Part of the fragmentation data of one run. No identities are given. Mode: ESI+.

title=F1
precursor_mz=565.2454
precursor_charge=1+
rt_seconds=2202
# mz	rel_int [%]
509.1971	100
453.1302	6
335.1499	15
279.0512	6
271.1729	9

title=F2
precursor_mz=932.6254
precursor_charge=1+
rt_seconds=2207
# mz	rel_int [%]
621.3095	100
565.2485	15
509.1847	86
453.1227	26
433.1530	9
335.1770	14
312.3262	20
279.1142	21
271.2059	14
223.0515	14
215.1427	10

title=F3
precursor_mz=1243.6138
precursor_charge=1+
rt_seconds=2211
# mz	rel_int [%]
623.3962	62
622.4146	100
621.3987	63

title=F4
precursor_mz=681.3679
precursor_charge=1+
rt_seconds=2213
# mz	rel_int [%]
672.2964	5
664.8293	8
663.6374	23
662.6247	9
639.5185	4
623.6084	7
622.3851	49
621.2786	100
583.6533	6
565.3917	4
462.4234	5

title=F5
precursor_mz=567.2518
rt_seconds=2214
# mz	rel_int [%]
511.2543	100
510.2662	55
509.2556	7
455.1641	5
454.1502	6
337.1901	7
336.1942	7
272.2093	6

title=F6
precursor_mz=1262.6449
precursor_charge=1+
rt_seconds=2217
# mz	rel_int [%]
1262.6456	8
1245.1348	5
1067.9255	12
1057.5868	12
953.1165	22
952.1670	88
951.3609	100
923.4557	19
788.2318	5
775.5070	6
641.4446	12
634.4534	5
469.3533	4

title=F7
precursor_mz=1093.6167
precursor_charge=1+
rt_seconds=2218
# mz	rel_int [%]
988.1055	8
983.0466	6
806.7950	8
715.9096	9
706.0391	7
621.3140	16
607.5181	6
541.1233	7
473.3204	15
422.5045	7
417.2547	69
361.1924	100
217.2652	6
202.8805	7

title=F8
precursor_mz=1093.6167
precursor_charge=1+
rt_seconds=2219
# mz	rel_int [%]
621.3692	40
473.3296	100
417.2401	33
361.1731	42
305.0873	10
248.9956	8

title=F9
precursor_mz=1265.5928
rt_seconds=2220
# mz	rel_int [%]
645.3561	58
644.3776	100
643.3861	58

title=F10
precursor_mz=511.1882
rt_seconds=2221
# mz	rel_int [%]
511.1909	100
455.1285	32
454.1258	62
453.1221	10
399.0660	3
398.0630	7
397.0606	3
298.1288	5
297.1244	3
281.1200	5
280.1177	16
279.1142	12
242.0660	3
241.0624	5
225.0573	8
224.0553	34
223.0518	41

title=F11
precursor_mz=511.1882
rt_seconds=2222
# mz	rel_int [%]
455.1271	23
454.2007	100
453.2849	20
398.1381	5
280.1549	8
279.1405	5
224.0421	9
223.0526	11

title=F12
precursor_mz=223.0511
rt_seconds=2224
# mz	rel_int [%]
206.9898	5
205.0330	100
183.0576	11
182.0488	5
163.0440	4
158.9805	44
157.0709	9
143.0355	12
141.0195	16

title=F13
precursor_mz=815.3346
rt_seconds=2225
# mz	rel_int [%]
787.0435	5
714.1572	4
693.9449	4
564.4874	4
491.7047	4
425.2413	5
418.7713	5
343.9813	5
294.0427	5
290.0498	5
276.2732	4
247.9826	5
195.0360	100
184.0732	60
183.8351	5
167.9109	4
116.9680	38

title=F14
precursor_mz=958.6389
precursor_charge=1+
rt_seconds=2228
# mz	rel_int [%]
621.3100	100
565.2476	18
509.1849	93
453.1224	27
433.1530	9
338.3419	9
335.1773	17
279.1144	24
271.2059	19
223.0517	17
215.1430	7

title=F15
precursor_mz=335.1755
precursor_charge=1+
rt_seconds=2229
# mz	rel_int [%]
281.2319	8
279.1410	100
277.2227	14
271.2448	30
243.1821	43
223.0646	25
215.1614	7
213.2600	5
205.1621	5

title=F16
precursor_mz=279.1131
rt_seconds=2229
# mz	rel_int [%]
261.1942	9
223.0244	100
215.1078	34
205.0328	14
197.1831	4
192.9854	4
187.0265	7

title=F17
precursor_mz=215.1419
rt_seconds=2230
# mz	rel_int [%]
197.2476	11
187.2072	11
173.0791	5
159.0515	100
57.0210	12

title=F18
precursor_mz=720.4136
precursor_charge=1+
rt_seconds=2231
# mz	rel_int [%]
621.3984	100
184.0226	8

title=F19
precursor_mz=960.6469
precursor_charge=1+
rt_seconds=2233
# mz	rel_int [%]
623.3568	86
622.3823	100
621.3901	40
340.3644	4

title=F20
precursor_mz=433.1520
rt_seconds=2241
# mz	rel_int [%]
377.1383	100
321.0562	36
279.1247	28
245.0019	16
223.0462	10
215.1105	11

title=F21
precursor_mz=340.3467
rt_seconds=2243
# mz	rel_int [%]
323.3147	100
322.3284	37
305.3238	45

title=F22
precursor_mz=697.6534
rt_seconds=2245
# mz	rel_int [%]
660.8490	8
655.3159	100
622.3146	37
603.8391	7
601.9443	6
599.5001	33
599.2538	86
593.9487	7
577.5174	39
543.1903	28
490.0095	7
303.8517	8
300.3291	7
284.2054	6
266.3245	6
256.9023	6
134.9073	5
128.9529	9
90.1244	8

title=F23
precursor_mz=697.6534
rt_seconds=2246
# mz	rel_int [%]
680.5380	20
679.4440	20
656.3133	22
655.3522	100
638.4916	12
637.3293	15
623.4141	6
622.4187	33
621.4581	4
600.6666	18
599.6169	45
577.5035	8
384.3766	22
360.3008	7
323.3295	9
300.3638	5

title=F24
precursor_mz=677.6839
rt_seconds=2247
# mz	rel_int [%]
340.3597	49
339.3542	100
338.3567	53
322.3151	5

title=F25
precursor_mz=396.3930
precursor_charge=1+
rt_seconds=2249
# mz	rel_int [%]
241.0626	29
223.0518	100
205.0413	6
175.0155	6
159.0805	13

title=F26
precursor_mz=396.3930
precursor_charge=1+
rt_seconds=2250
# mz	rel_int [%]
379.3465	6
378.3747	23
368.3475	5
350.3162	4
306.3259	5
284.3119	6
241.0231	16
239.0844	5
223.0088	100

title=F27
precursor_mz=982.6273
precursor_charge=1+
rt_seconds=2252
# mz	rel_int [%]
965.6685	28
964.4554	16
951.1797	10
946.9888	7
939.0866	9
926.4351	7
925.2053	15
908.7462	8
897.2688	28
871.6425	14
866.6547	14
842.6516	11
734.6039	8
645.4355	100
644.4526	92
643.4188	28
640.9913	7
625.6698	9
608.2505	7
596.5425	7
585.0977	8
255.0541	9

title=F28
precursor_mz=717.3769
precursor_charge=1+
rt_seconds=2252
# mz	rel_int [%]
660.2075	5
482.1909	6
404.2776	5
345.9697	4
340.0768	4
251.2679	6
219.1744	100
217.1580	23
184.0734	31
179.1075	4
177.0928	6
163.1112	10
128.9535	10
97.0756	11

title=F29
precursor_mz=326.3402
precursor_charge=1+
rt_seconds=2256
# mz	rel_int [%]
309.2691	37
308.3396	100
291.2244	8
284.1987	5
280.3486	5
272.2913	6
271.3304	7
269.2104	6
268.2110	4
267.1972	7
266.0303	17
252.3164	7
251.0559	19
214.2409	4
194.2209	5
183.2030	5
174.9979	7
148.9735	5
138.1105	5
123.0536	6
111.0538	5
74.0676	5

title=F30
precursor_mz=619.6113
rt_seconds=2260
# mz	rel_int [%]
619.6089	5
563.1321	100
532.5063	4
503.0557	12
481.0789	18
368.9081	4
338.3416	15
321.3169	8
282.2786	15
276.1774	4
265.2547	5
250.2356	5
128.9535	15
120.9987	4
95.0848	6

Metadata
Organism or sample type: Homo sapiens
Acquired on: LTQ Orbitrap Velos
Study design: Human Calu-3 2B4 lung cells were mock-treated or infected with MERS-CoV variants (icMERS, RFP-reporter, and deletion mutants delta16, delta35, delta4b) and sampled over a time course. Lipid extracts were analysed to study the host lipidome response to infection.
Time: 18 hours
Method: lipidomics, positive mode
Treatment: MERS-CoV expressing RFP infection
Material: Calu-3 2B4 cells
Project: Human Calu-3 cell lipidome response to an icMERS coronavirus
